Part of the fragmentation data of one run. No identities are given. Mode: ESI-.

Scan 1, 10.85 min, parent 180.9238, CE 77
(44.4008, 126)
(44.8905, 117)
(83.0253, 999)
(85.3357, 123)
(100.8003, 111)
(180.9240, 227)

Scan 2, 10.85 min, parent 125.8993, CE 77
(43.3031, 16)
(45.0988, 17)
(81.2600, 16)
(86.9781, 16)
(97.5684, 18)
(110.4613, 19)
(125.9000, 999)

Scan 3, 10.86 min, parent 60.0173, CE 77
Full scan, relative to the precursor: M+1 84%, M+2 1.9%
(60.0173, 999)

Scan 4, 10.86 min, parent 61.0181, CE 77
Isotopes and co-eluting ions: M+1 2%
(61.0182, 999)

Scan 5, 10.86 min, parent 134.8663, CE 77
(52.9634, 9)
(99.9258, 76)
(134.8656, 999)

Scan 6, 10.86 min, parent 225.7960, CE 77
(89.0448, 85)
(117.1446, 90)
(123.9025, 368)
(125.9001, 999)
(127.8977, 240)
(225.7970, 130)

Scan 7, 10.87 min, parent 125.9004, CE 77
(42.8397, 17)
(44.9841, 17)
(60.7815, 20)
(61.7273, 21)
(65.7614, 18)
(68.3366, 20)
(82.7006, 19)
(125.9000, 999)

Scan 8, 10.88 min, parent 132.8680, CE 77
(40.9421, 7)
(132.8682, 999)

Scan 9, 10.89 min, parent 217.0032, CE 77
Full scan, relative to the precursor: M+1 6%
(59.0139, 999)
(82.1098, 52)
(116.9348, 115)
(174.9930, 273)
(217.0040, 71)

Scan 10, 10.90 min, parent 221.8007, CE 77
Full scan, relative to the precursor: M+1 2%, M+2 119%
(123.9022, 999)
(141.0307, 49)
(221.8006, 127)

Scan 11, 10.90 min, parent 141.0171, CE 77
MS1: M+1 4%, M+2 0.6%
(59.0139, 999)

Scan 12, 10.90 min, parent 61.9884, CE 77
(45.9935, 75)
(61.9885, 999)

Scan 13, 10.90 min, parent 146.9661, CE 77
(45.9936, 47)
(61.9885, 999)

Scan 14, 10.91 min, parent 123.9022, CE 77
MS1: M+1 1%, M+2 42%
(40.7495, 16)
(55.5099, 15)
(64.6849, 14)
(69.5745, 16)
(94.0297, 16)
(119.5478, 15)
(123.9023, 999)

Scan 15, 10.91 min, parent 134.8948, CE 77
(56.9825, 16)
(75.0077, 16)
(99.9260, 116)
(134.8947, 999)

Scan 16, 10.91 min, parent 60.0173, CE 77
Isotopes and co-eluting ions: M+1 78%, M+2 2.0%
(60.0173, 999)

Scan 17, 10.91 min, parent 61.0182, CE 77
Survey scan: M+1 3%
(61.0182, 999)

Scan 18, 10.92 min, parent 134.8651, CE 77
(99.9257, 52)
(134.8657, 999)

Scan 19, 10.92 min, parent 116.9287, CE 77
(58.1260, 17)
(71.0505, 16)
(78.3041, 18)
(99.9260, 354)
(116.9287, 999)

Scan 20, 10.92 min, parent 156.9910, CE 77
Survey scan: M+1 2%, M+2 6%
(47.9904, 54)
(57.8990, 55)
(59.0140, 999)
(112.9224, 60)

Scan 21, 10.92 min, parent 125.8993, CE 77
(65.5991, 23)
(76.8491, 19)
(94.0921, 18)
(113.4514, 16)
(125.9000, 999)

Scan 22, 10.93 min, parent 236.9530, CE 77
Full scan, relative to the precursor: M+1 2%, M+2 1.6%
(59.0140, 62)
(99.9257, 300)
(100.9339, 51)
(116.9286, 999)
(162.9160, 50)
(191.7906, 32)
(196.8367, 32)

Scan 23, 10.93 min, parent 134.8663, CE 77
(99.9258, 70)
(103.9412, 9)
(134.8656, 999)

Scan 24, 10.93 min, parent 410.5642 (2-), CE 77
(87.8172, 420)
(100.7197, 393)
(134.0478, 999)
(141.7662, 399)
(223.4046, 425)
(263.8012, 471)
(267.5619, 395)
(362.2960, 414)
(363.0434, 426)
(405.5601, 391)
(427.3304, 437)
(620.9364, 398)
(624.0005, 401)
(644.4528, 407)
(646.6310, 420)
(762.5520, 402)
(771.2858, 394)
(799.4304, 401)

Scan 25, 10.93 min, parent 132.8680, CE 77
(115.0037, 7)
(131.0301, 8)
(132.8681, 999)

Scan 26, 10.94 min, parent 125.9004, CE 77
(40.7018, 18)
(40.9404, 19)
(59.1736, 17)
(61.9567, 17)
(85.6413, 18)
(125.9001, 999)

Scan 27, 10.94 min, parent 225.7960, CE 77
(123.9020, 160)
(125.9001, 999)
(127.8974, 310)
(188.0749, 73)
(225.7961, 256)

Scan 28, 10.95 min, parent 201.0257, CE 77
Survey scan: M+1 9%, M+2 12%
(59.0139, 999)
(157.0362, 58)
(169.9282, 37)
(201.0261, 67)

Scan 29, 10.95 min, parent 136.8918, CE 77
(43.0183, 48)
(84.1171, 49)
(99.9261, 143)
(136.8917, 999)

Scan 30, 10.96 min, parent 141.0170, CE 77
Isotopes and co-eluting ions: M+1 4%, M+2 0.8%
(59.0139, 999)

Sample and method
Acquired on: Thermo Orbitrap Exploris 240
Run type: pooled QC
Run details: material: Bacterial cells
Data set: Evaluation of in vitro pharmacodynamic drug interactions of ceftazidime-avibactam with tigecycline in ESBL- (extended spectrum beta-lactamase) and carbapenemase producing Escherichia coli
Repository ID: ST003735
